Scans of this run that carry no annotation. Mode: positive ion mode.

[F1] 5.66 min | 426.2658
110.0726 2546
119.0874 2910
122.0407 3999
123.1226 3635
129.1007 2666
149.0977 2181
158.0545 3393
207.9375 3879
211.0484 2242
211.2104 3332
229.2189 5698
233.0706 2242
244.9554 3515
248.1052 2849
273.8928 2485
274.8983 2788
282.8578 2849
285.2472 9999
286.2425 3515
307.8545 2849
321.1311 3454
322.8595 4362
331.9012 3940
336.3722 2968
337.1245 2303
339.2252 3029
342.2633 3576
343.8705 2424
351.2016 2424
356.8371 2849
358.8777 3213
359.7679 2910
365.3726 2363
372.1446 2546
399.8266 4182
408.8828 2727

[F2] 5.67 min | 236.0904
96.0549 3510
105.0695 3510
107.0885 3881
119.0885 2925
120.9811 3352
123.0387 3935
127.0825 3191
132.0457 6171
133.0446 3618
134.0451 3564
134.0612 4521
135.0809 9999
136.0827 3403
142.0222 2873
143.0034 3086
145.9505 3032
156.9405 2820
157.0502 3564
166.9586 2820
169.9419 3457
170.9615 4467
171.0021 2820
174.0553 3723
177.0905 3403
184.0838 2925
191.9453 3564
192.2018 4096
192.9392 3352
194.9319 2925
198.9116 6703
199.9430 3191
200.9440 7284
213.9874 3191
216.9449 2873
223.9495 3989
227.0620 4096

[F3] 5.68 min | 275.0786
93.0074 3672
104.1088 3608
107.0886 5947
108.0959 3672
110.9773 4494
114.0331 4367
116.9288 4304
119.0907 4304
135.0835 4113
142.0483 4367
147.0345 8481
158.9249 5825
169.0508 3796
176.9634 3986
178.0572 4682
186.9292 4050
193.9730 4682
194.9560 3859
203.0183 3672
203.9079 3672
204.9180 4113
207.0173 4050
210.9540 9999
212.9435 4240
216.9472 3923
221.9332 4619
222.9441 5126
229.0713 3735
230.9305 3796
232.9354 7216
234.9539 9428
239.9287 3796
252.9309 3672
253.9289 3986
259.9677 3859
271.9070 4619

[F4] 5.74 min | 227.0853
101.9494 7143
101.9856 3332
105.0287 3808
105.0682 3510
107.0864 6664
116.0481 3571
116.9309 3808
124.9913 5595
128.9863 9999
131.9771 3215
132.0296 3034
135.0820 7616
138.9674 3215
140.0322 3989
143.9986 4523
151.0408 3630
158.9214 3274
158.9701 3630
161.9817 2917
162.0121 3215
169.9471 3274
172.0629 3869
178.0558 3571
178.9785 3452
180.0157 3154
184.9664 5414
185.0112 2976
185.1059 3154
187.0007 3869
192.9605 3034
197.9724 3630
198.9705 3750
200.9489 3095
201.9432 3510
210.9848 3808
223.9346 3095

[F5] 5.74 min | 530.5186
107.9656 9174
119.0841 7763
129.0532 6821
134.0681 6469
185.1032 6352
264.1430 5292
269.1019 6235
281.1334 6118
287.2022 7177
361.8736 5175
388.3381 6586
395.4295 6821
409.8049 7177
410.7885 6352
417.1538 7060
422.8394 8114
426.4853 6586
429.9859 6703
437.2049 5883
438.2292 6703
445.8822 6469
448.8245 5175
454.9631 6235
463.0472 5410
464.8476 6586
470.2741 6000
473.2394 5292
480.2834 7177
480.4884 7411
484.8081 5410
492.2994 7880
498.9808 9999
506.8223 5175
507.5618 6469
510.9922 6235
512.8212 5649

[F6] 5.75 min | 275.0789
98.9760 4648
99.9865 1987
107.0851 3174
126.0213 2147
128.9854 3493
131.0049 2084
135.0806 9999
140.9616 1891
140.9900 3300
143.0343 1922
152.9505 3108
158.9960 3237
169.0540 8715
169.9263 2019
169.9705 2468
176.9433 2051
178.0587 3462
185.0112 2147
186.9202 2115
190.0777 2372
191.0227 1955
198.9636 2275
203.0205 2179
214.9160 2788
216.1179 2307
217.9885 2147
226.0152 2051
233.8978 2179
234.9517 3589
240.9476 2084
248.9680 3589
252.9277 2307
254.0716 2147
261.9242 2500
267.9247 2115
273.1654 2115

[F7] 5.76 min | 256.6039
98.9750 2668
100.9911 2147
102.0157 2270
102.9728 1841
107.0866 5859
110.9762 3435
114.0352 2025
123.0387 1932
124.9979 1993
133.0423 2392
135.0808 9999
136.0867 2700
136.9896 2362
140.0346 1993
140.9157 2575
140.9830 2453
147.0392 1778
148.0522 1810
152.9571 2116
154.0988 2301
155.0024 2944
155.0539 2301
160.9323 1993
161.0004 1841
167.0085 2331
171.0437 2116
173.0093 1841
181.0158 2116
185.0139 4050
198.9272 2208
203.9135 1841
209.9598 2086
214.9156 2484
221.0322 1902
225.0230 2453
234.9406 3925

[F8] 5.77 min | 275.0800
98.9734 1756
107.0872 5185
111.0216 3569
116.9955 1728
120.0264 1870
128.9912 1870
134.9776 1728
135.0817 9999
136.0851 2973
139.0319 2209
141.0444 2237
141.9944 2068
155.0038 2492
157.0527 2040
159.0122 1756
160.0460 2295
169.0542 3881
178.0601 2125
183.9111 1756
187.0633 1756
191.0337 2040
194.9086 2663
195.9279 1728
196.9153 2068
203.0274 1813
204.0301 1756
212.9211 3174
216.9443 2408
217.0756 1728
239.9200 1926
240.0957 2040
242.9256 1784
251.9254 2125
252.0897 1784
261.0181 2549
267.0361 1954

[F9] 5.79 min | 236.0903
91.0537 2348
96.0218 2671
98.9775 2590
99.9896 2064
107.0873 9999
108.0918 2024
110.9789 2146
114.0319 2226
123.0454 3076
131.0846 2510
133.0423 2267
134.0359 2995
135.0813 5102
135.9388 2146
136.0827 2146
140.9853 5385
141.0396 2873
142.9701 2632
143.0058 2024
145.9577 2469
154.9796 2106
154.9987 2226
158.9948 2307
164.9307 3239
170.9552 2186
182.9380 2590
188.0278 2146
192.9475 2793
198.1348 2146
200.9263 2793
200.9477 2712
203.0222 2873
216.9437 4533
218.9433 2024
221.0285 2186
222.9529 2469

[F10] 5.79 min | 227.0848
87.0134 4370
96.0218 3713
98.9729 3112
105.0348 4611
105.0695 7426
107.0857 6225
109.1080 4191
110.9765 5029
114.0926 3293
116.0181 4731
116.9546 3174
119.0864 5629
120.0897 4370
123.0409 4130
123.0807 3232
124.9926 3713
125.0469 3772
133.0676 3112
135.0821 9999
136.0874 3354
136.9967 4250
140.0298 3413
140.9876 3174
146.9974 3891
147.0827 4311
151.0139 3112
157.0390 3652
165.9469 3232
169.0299 4550
182.9380 3232
184.9692 6708
185.9736 3174
188.9708 3952
191.9288 3354
201.0928 3054
216.0857 3293

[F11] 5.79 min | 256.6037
97.0660 2717
97.9681 2174
97.9957 2246
107.0877 8515
111.0226 2428
113.9948 2282
114.0330 5219
119.0907 2102
120.0962 2500
124.9916 4274
128.9877 2391
133.0685 3803
134.0336 2210
135.0819 9999
136.0855 4855
138.0376 2680
140.9900 2137
147.0413 2644
155.0023 2065
161.9615 2428
169.0552 2934
170.9266 2065
181.0720 2319
194.9069 2065
198.9200 4130
202.9201 2282
207.0087 2319
209.0227 3696
216.9300 4167
217.9334 2319
230.9328 3913
232.9218 2391
233.0494 3405
233.9648 2137
236.9422 2210
254.9479 2319

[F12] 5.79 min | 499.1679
98.9786 6010
110.9747 7353
124.9908 3901
136.9940 4843
140.9877 3991
161.0191 4216
166.9987 3049
185.0141 8339
203.0243 5424
209.0549 4709
233.0502 9999
235.0642 5380
245.0475 2915
247.0686 3498
251.0617 4079
263.0585 3183
265.0747 6323
265.9352 3498
269.0746 5561
271.0628 2959
277.0721 4394
283.0981 3542
289.0762 3767
307.0913 4709
308.0962 3093
311.0835 3991
319.0887 4843
326.8878 3452
335.9708 3139
337.0986 9594
365.0898 5605
393.0113 2915
437.2001 7221
439.2046 3093
453.1600 8339
471.1732 9237

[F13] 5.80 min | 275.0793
99.9657 1781
107.0892 4492
110.9807 1753
114.9850 1589
116.9288 2466
116.9869 1589
119.0836 2301
134.9467 1808
135.0832 9999
139.0331 1616
140.9880 3918
149.0613 1644
156.0453 4877
163.0498 2109
169.0562 2849
170.0561 2301
172.0638 2082
178.0583 2905
179.0717 1753
186.9243 3506
191.9453 1671
193.9578 1616
194.9390 1781
196.9879 1616
198.9312 2027
200.9433 2629
209.0508 1781
214.9174 1781
225.0247 2054
230.9346 1616
232.9248 2492
232.9734 1808
234.9528 2849
235.9599 1781
239.9415 2054
246.9498 1808

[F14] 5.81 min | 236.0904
98.9777 1940
99.9854 1731
107.0862 4807
109.0644 1791
110.9741 1731
112.9920 1850
123.0387 4956
128.9854 1701
133.0670 1821
134.9429 2387
135.0811 9999
136.0855 2090
136.9943 1642
137.0130 1910
141.0383 2119
143.0034 2149
144.9808 1791
155.9190 1910
158.9957 2268
161.0661 1940
168.0043 2090
168.0662 1881
169.0518 1881
178.9413 1970
181.0131 1761
181.0774 2507
182.9396 1731
196.9640 1731
197.0215 1671
200.9521 1791
204.9892 1940
213.9175 1940
213.9437 2209
218.9409 1701
221.0314 1881
231.9418 2387

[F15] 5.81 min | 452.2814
107.0823 1950
109.1059 1852
131.0186 1407
139.1105 1506
149.0588 1284
157.9719 1308
166.0419 3408
173.0250 1482
175.0466 1876
192.9586 1704
195.1098 1432
198.9733 1333
203.0193 1456
225.9524 1605
228.9779 1357
234.8941 1383
237.2241 2519
241.9960 1506
257.9021 1654
271.0643 1482
276.8982 1456
279.0251 1482
280.2557 1456
281.2769 1629
299.9996 1581
311.2622 9999
312.2635 1827
318.8455 1357
321.8519 1753
322.8667 1506
328.0403 1777
329.8450 1333
360.2702 1407
413.2729 2419
431.1877 1357
448.2050 2469

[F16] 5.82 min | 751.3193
129.1030 1482
130.1521 1040
148.9762 1084
159.0920 1327
187.0497 1350
195.9976 1194
228.1445 1128
249.1596 1416
250.1879 1482
336.2371 1217
336.9381 1350
337.1098 6459
339.1153 2124
427.8550 1017
435.1184 1416
437.1960 9999
438.2046 2389
447.1859 1305
454.3606 1327
501.1927 1017
519.7988 1217
522.7614 1017
533.1691 1172
542.9929 1017
565.8881 1681
586.9732 1172
595.9757 1150
601.2734 1040
611.4914 1239
617.2533 2124
631.2401 1704
639.5123 1194
644.0549 1172
652.0647 1239
656.7536 1194
710.4263 1128

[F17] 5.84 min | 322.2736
96.0218 5146
98.9748 4484
105.0267 4707
107.0849 7426
111.0289 5000
119.0868 4118
128.9854 4707
131.0072 4338
133.0423 4411
135.0798 9999
136.0874 4926
136.9338 5883
137.0968 4043
143.0034 4338
148.0473 4926
156.0468 4631
161.9741 5292
172.0212 4411
173.0051 4484
194.9069 4191
208.9575 4118
219.0329 4338
228.9719 4411
236.9069 4191
241.0032 4118
252.8897 4191
253.8972 4265
254.8748 4780
254.9066 4558
258.9003 5366
263.9134 4484
270.9169 5439
290.8937 4411
293.1723 5146
296.9211 4780
300.9276 4118

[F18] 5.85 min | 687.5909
114.0671 2137
178.0612 2258
203.0335 2097
270.9726 1936
271.1200 1733
276.1701 1854
282.2891 2702
305.0881 1896
373.0974 1936
386.1176 2541
387.2251 2057
400.0973 1936
413.2810 1814
453.1693 4516
454.1739 2218
459.3246 2339
476.8788 1896
483.2800 2339
498.4830 1854
506.1012 2580
525.5864 1814
530.7684 2379
544.9331 2258
550.4709 2459
553.5154 9999
554.0173 2983
583.1366 2459
585.7202 2339
594.5773 2178
599.2402 2339
608.4145 2016
630.0806 2459
644.0094 2137
645.7479 2661
664.7340 2016
679.6767 3466

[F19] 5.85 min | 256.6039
91.0524 4187
101.0131 2134
107.0870 3147
110.9772 5654
111.0100 1627
115.0277 1920
123.0387 1627
124.9921 2373
131.0163 1813
134.0289 1680
135.0814 9999
135.1140 1600
141.0420 1627
143.0391 1866
147.0393 1920
149.0321 1653
154.0148 1920
158.0444 2213
159.9089 1706
160.0461 1813
169.0480 5068
173.0250 2186
178.0532 1760
186.9270 2053
196.9125 1653
212.9274 1999
213.9437 1653
215.0659 1866
215.9160 2267
216.9280 3278
234.9395 3520
236.9710 1733
240.9414 2400
242.0300 1627
249.0245 2453
254.9588 2240

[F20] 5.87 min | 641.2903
135.0099 4272
197.9556 5092
224.1372 4636
226.9017 4545
226.9527 9638
233.0825 9999
300.1129 4455
367.1493 5180
367.1742 5634
372.9705 5180
375.0103 4819
386.0237 5180
393.2559 4545
434.1973 7089
437.2049 4091
437.8251 5092
450.8675 3274
460.1823 4182
463.1671 3999
469.5321 5273
476.1967 4091
477.4656 5820
501.5849 4636
506.4952 4636
506.8312 3545
508.8584 4726
515.5063 4455
519.3315 4819
540.7552 3818
546.7744 3454
556.7972 6088
568.8841 4545
584.2328 3728
596.8165 3454
598.2906 4362
602.0887 4362

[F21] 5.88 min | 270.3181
91.0562 2824
95.9808 2376
98.9755 5200
105.0703 3632
107.0872 9999
108.0951 2780
110.9768 2734
111.9767 2734
115.0063 2512
120.0919 2600
128.9899 3274
129.0261 3498
131.0026 2915
133.0651 2512
135.0839 6635
136.0804 4260
136.9897 2287
137.0456 3723
139.0401 2466
149.0297 2734
155.0022 3452
158.1889 8383
169.0558 2287
174.9913 3093
191.0392 2690
198.9565 2376
202.9342 2331
210.9299 2376
215.0776 2824
216.9818 2556
222.8905 2600
222.9351 3452
231.8872 2646
246.9123 2242
250.9503 2690
270.3155 2512

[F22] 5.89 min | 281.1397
105.0002 3850
107.0864 2585
118.9214 6493
126.0526 3620
128.9899 2644
133.0768 3620
134.9429 3391
135.0806 3103
136.9330 9999
138.9322 2585
141.0609 977
142.0459 3103
152.0613 4367
154.9484 3562
166.0854 3562
173.0328 2873
179.0531 3047
184.9273 2873
192.9613 1207
193.0774 1954
197.9780 3161
198.9677 3217
211.9109 460
223.0985 2069
250.9376 2644
260.9273 5000
261.9514 2069
276.0180 920

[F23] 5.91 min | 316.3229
88.0748 2206
95.0899 1743
98.9782 2597
101.9434 1780
102.0951 2634
106.0888 2064
112.9920 1743
116.9567 1708
122.1045 2278
125.0714 2419
135.0840 1815
136.9920 1921
140.9176 1993
154.9102 1850
158.9295 1886
160.9297 2278
170.1288 2313
174.8991 1815
180.9455 2278
188.9161 1815
191.9508 2135
200.8643 2242
214.9317 2099
219.9233 1886
220.9575 1815
232.9339 2135
235.0802 1993
245.1610 1993
263.9296 2170
278.9082 2419
279.9168 2029
285.0142 2456
290.9005 3061
297.9109 1780
298.3153 3025
316.3237 9999

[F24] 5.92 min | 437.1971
119.0864 825
143.0320 660
155.0056 583
160.9878 583
166.0392 671
170.0457 627
173.9608 638
175.0439 770
218.9799 715
231.9115 572
259.0937 693
262.9347 660
268.2635 583
269.0268 748
284.1077 704
290.9548 660
303.1212 1672
304.1308 935
306.1353 572
313.2097 715
316.9259 583
326.1254 726
327.2225 583
330.3956 748
332.1514 726
336.8468 715
337.1318 616
343.3319 770
344.9083 891
354.9861 737
373.1396 748
379.8626 627
391.1512 770
392.8524 605
409.8492 682
437.1973 9999

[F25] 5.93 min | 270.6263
98.9765 3601
107.0874 7201
108.9792 2680
110.9766 2600
118.9226 4680
119.0907 2359
123.0396 2639
134.0347 2680
135.0820 9999
136.0871 3921
136.9327 7880
138.0656 2800
140.9286 2719
141.0302 2400
142.0507 2639
143.0939 2680
149.0345 5717
156.0418 3239
162.0425 2639
166.9483 2440
170.0509 2519
172.9552 3120
174.9018 2440
174.9465 2440
177.0111 2440
178.0564 2881
191.0310 2400
192.9600 6201
203.0278 2400
212.0007 2719
218.9210 3879
239.1592 2680
250.9313 2561
254.2525 2639
258.9515 2359
265.0753 2359

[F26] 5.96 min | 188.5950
103.9525 5800
108.9044 5307
116.9417 7157
121.9638 6171
126.9525 9257
128.9843 7655
130.0567 7655
132.9024 5063
132.9276 7406
133.1066 7284
134.9464 4692
135.9574 7900
136.0270 4567
136.9874 6171
137.1248 6049
139.0612 7406
140.9167 6049
149.0685 6791
149.1220 9999
154.9697 7157
156.0815 8271
161.9564 4692
165.0074 4814
165.0878 8642
172.0995 8022
172.8941 6293
174.1131 5429
177.0911 9013
178.0904 7284
181.9783 5063
182.0535 5429

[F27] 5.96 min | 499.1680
98.9847 2490
110.9743 2610
124.9922 2289
155.0008 2289
173.0006 3012
175.1150 2450
185.0133 4177
191.0292 2490
201.0110 2289
203.0232 2610
203.1852 2651
205.0583 2409
229.0615 2651
231.0218 4135
233.0485 2851
234.0561 3935
247.0664 3051
248.0582 2329
256.9666 2529
263.0670 2289
283.0888 3051
291.1042 2651
307.0851 2610
309.9181 2890
314.2848 2329
319.0887 4296
320.1866 2369
330.2825 4177
337.2760 2490
355.1037 4296
365.0964 9999
437.2091 3093
438.1978 3454
443.8170 2851
453.1662 4780
454.1527 2329

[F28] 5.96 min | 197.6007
101.9463 2663
106.9958 2541
116.9343 2131
116.9761 1968
120.9539 2336
122.9485 3769
124.9890 2213
130.1248 2500
135.9458 2663
137.0689 2213
138.0703 2705
138.9509 4509
140.9600 5776
147.0779 2663
148.9787 2213
150.0738 2541
150.9552 1681
156.0825 3320
156.9656 8935
157.0727 2910
157.9594 4057
158.9721 7128
165.0832 2213
168.9626 2376
174.9744 9999
175.9852 2254
176.9801 9960
177.0874 5981
181.9837 1968
184.0865 2008
185.0924 2910
186.0956 3115
192.9807 2171
193.9523 2541
194.9915 5288

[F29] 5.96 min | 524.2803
105.0736 1356
120.9667 1310
121.0971 1218
124.9984 1356
125.0313 1564
143.0939 1241
155.0093 1356
171.1114 1448
183.1184 1288
184.0741 9999
185.0750 2230
186.0802 1723
197.9892 1218
260.0287 1494
267.1401 1241
337.2715 2046
338.2760 1747
368.1434 1564
371.8682 1265
384.2623 1265
385.2807 3679
385.9886 1494
394.8322 1149
396.4869 1839
407.3309 1564
432.7967 1172
437.2016 1402
438.2083 1149
440.7658 1196
440.8536 1517
442.8407 1356
451.9880 1265
452.7542 1471
455.9358 1379
461.3229 1241
465.5129 1241

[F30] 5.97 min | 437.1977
110.9765 699
136.9431 725
166.0410 1542
184.0750 725
187.0551 738
189.0118 674
203.0303 1010
225.0439 738
259.0924 687
267.0588 777
273.1062 868
278.9220 777
279.7369 803
283.1290 764
288.8437 855
303.1254 4897
304.1257 1697
304.8309 687
312.9092 842
314.8849 984
317.8726 907
318.9059 687
322.8988 777
330.8289 738
337.7569 893
347.9754 699
357.8491 933
365.9625 920
370.8596 751
372.8513 725
378.8819 803
387.8637 687
394.8717 945
410.8813 687
417.1701 764
437.1970 9999

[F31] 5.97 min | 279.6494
98.9832 1399
104.1076 2593
107.0885 1975
125.0021 3828
127.0377 1276
136.9326 1255
139.0305 1626
144.0549 1420
157.0328 1378
162.9471 1296
166.0642 1543
166.0854 1173
170.0405 1338
177.9072 1214
181.0259 1276
182.9380 1626
184.0749 9999
191.9453 1276
196.9162 1501
198.9718 1420
203.0335 1173
213.9244 2160
215.9299 1728
219.9292 1296
227.0126 1440
233.1344 1482
233.9008 1317
237.9296 1255
240.1017 5800
240.9414 1357
241.1036 1482
246.0468 1357
250.1186 1584
266.9482 1235
266.9970 1317

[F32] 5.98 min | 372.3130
100.9711 7050
133.0653 7948
137.0922 7309
152.9546 6664
181.0238 6537
220.0118 8588
228.9147 6284
234.8728 6152
240.9259 6796
244.8837 9359
247.9485 6284
249.9078 6284
256.8964 7821
258.8875 8202
279.1481 6796
280.1132 8334
285.1721 5898
289.9169 9101
291.1279 6796
291.9095 7436
292.7670 7821
292.8998 6923
295.2102 7563
297.9040 7821
302.0160 6284
307.3518 9359
308.9064 6923
309.8690 6025
310.2195 6410
311.9148 7563
320.8565 8588
329.8739 8461
334.8737 5898
338.8791 6537
354.8921 9999
354.9374 8334

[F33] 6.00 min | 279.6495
105.1144 7450
108.0938 7255
125.0009 8822
128.9831 5195
135.0793 5981
135.9180 5585
136.9331 6078
151.0628 5488
153.9531 5292
162.9533 4707
166.0880 6176
167.0666 4804
174.9544 5000
180.9837 4804
184.0764 9018
187.9026 6567
192.9641 5488
195.0347 6469
195.9084 5097
198.0508 5000
198.9424 4804
200.0950 7255
210.9738 5097
211.0802 4804
216.9818 6371
218.0502 6078
232.9127 5390
233.0706 5585
234.9338 6567
237.1138 5786
240.0340 5585
240.1071 9999
252.9087 5000
260.9120 6762
263.2058 6274
272.9549 6469

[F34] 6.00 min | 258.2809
97.9937 2597
135.0891 2164
151.0457 2641
154.9449 2077
161.0686 3291
162.9787 2077
167.0898 2121
179.9597 2683
182.9838 2815
191.9481 2727
194.9708 2641
197.1332 2467
197.9108 2337
198.9223 5239
198.9621 2295
200.9545 2380
201.1775 2815
201.9460 2815
210.9472 2164
211.0889 2208
212.9212 2553
214.9142 2164
216.9304 3029
218.9403 6147
221.0965 3117
221.9526 2510
229.0412 2597
230.9383 2164
234.9451 4934
236.9499 6796
241.2751 2035
241.9588 2467
251.9348 2467
252.9467 2727
256.3021 9999
258.2796 2121

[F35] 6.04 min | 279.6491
84.9759 2744
86.0932 3332
96.0920 3430
104.1067 4216
112.9949 4509
128.9922 3039
130.0295 3332
134.9429 2646
135.0803 2646
137.1315 2893
145.0431 3088
151.0628 2990
152.9915 2793
162.9448 4216
175.9746 2990
180.9570 2744
181.0236 3481
184.0750 9999
184.1054 2744
192.9575 3774
198.9700 5786
202.9541 3039
210.9692 2990
211.0860 2942
212.9232 3969
218.8591 2942
226.0195 2844
230.9184 3774
235.9384 3088
236.9558 3725
240.0279 2695
246.9984 2793
251.1205 2942
252.9245 3530
258.0403 3332
260.9088 3186

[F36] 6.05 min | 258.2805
103.0576 3249
104.1088 3654
106.9773 3249
107.0885 2793
110.9752 4416
115.9666 3349
118.9192 2639
124.9935 3147
136.9291 3147
142.0483 2842
143.0796 2995
148.9665 2588
153.0285 2639
154.9325 2741
158.9364 2741
182.9138 2690
183.9408 3198
184.9354 2944
187.9326 2995
188.9653 2588
193.0664 2588
195.9140 2639
200.9298 9286
204.9521 3603
211.0802 2690
214.9550 3047
216.9364 3654
217.0698 2690
219.9380 3095
223.9257 3908
234.9464 4467
235.9461 2893
236.9489 9999
237.9407 2741
243.0063 2539
254.9629 5585

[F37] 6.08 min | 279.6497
81.0074 6098
104.1076 6098
112.9893 9999
118.9235 6899
149.0977 6298
154.9447 5898
159.0970 7099
160.9903 6098
161.9893 5497
171.9690 6601
179.0025 5898
180.9594 5297
184.0767 8398
195.1793 6498
195.9502 5898
196.0812 5698
197.0019 5000
198.9256 6699
200.9038 6000
200.9320 5097
204.8154 5698
207.9231 5800
208.0035 7201
222.1127 6298
226.9587 7997
230.9366 6401
231.0092 5000
231.0636 7402
231.1120 6098
239.9385 8300
250.1186 6498
255.0655 5097
256.0609 5400
256.1314 5297
269.0301 6000
269.9187 5800

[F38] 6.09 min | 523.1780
98.9832 1896
104.1090 3332
149.0200 1438
184.0744 9999
240.0988 1405
249.1878 1535
258.1065 1666
280.9099 1471
283.9836 1863
312.1644 1438
324.8580 1896
339.8340 2026
352.2429 1699
354.8961 1405
368.8884 1438
371.1892 1438
392.8692 1568
395.9838 1765
406.2351 1634
412.9048 1471
417.8654 2091
421.2326 1503
432.8506 1405
436.3813 1471
436.8055 1535
451.9965 2091
456.7988 1732
457.1817 1471
462.9958 1634
463.2142 1863
468.8768 1896
474.9641 1765
475.1896 1438
478.8234 1634
485.2859 1896
521.3561 1438

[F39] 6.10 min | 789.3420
104.1048 1488
141.1058 984
165.0559 962
184.0719 3303
185.0707 853
233.0953 2319
234.0926 941
287.1044 962
289.1559 9999
290.1631 1247
291.1721 1356
307.1627 1488
358.1466 1028
448.1628 1160
451.2183 1028
496.2328 919
523.1691 1925
524.1745 897
570.7701 1225
582.8627 897
601.5126 1116
605.5510 919
612.1658 941
624.2095 1247
628.7774 919
633.1816 1138
636.7020 1313
643.3782 1203
644.8329 919
644.9744 1160
645.0249 897
652.2476 919
744.2215 1006
749.8731 1422
786.6000 984
786.6526 1006

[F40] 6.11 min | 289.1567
105.0858 1999
112.9941 5180
114.0819 4091
136.9302 6000
137.1062 4362
154.9423 6000
170.9604 3818
172.9491 9818
177.0879 3454
179.9196 3181
184.0784 3545
185.9055 6000
186.9027 5361
188.9188 9999
190.9677 4272
192.9675 6635
194.9319 4726
199.9346 5727
200.9320 3999
203.9192 3999
210.9704 4091
214.8645 4726
216.9496 3999
224.9125 5273
225.1215 5092
229.0261 3635
229.0894 4545
229.9396 4819
230.9426 6000
239.9354 3908
245.9282 3908
250.9187 5820
253.0765 3274
260.9280 5000
273.9126 4455
279.1448 3728

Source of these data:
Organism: Homo sapiens
Mass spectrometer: maXis
Study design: Longitudinal sputum samples from cystic fibrosis patients were profiled by untargeted LC-MS/MS to see how the sputum metabolome changes through pulmonary exacerbation, treatment and stable periods. The design also examines patient-to-patient variation, including one patient followed over several exacerbations.
Method: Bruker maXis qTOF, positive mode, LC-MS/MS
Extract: ethyl acetate then methanol
Clinical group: cystic fibrosis
Material: sputum
Study: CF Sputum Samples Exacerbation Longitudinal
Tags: cystic fibrosis, sputum
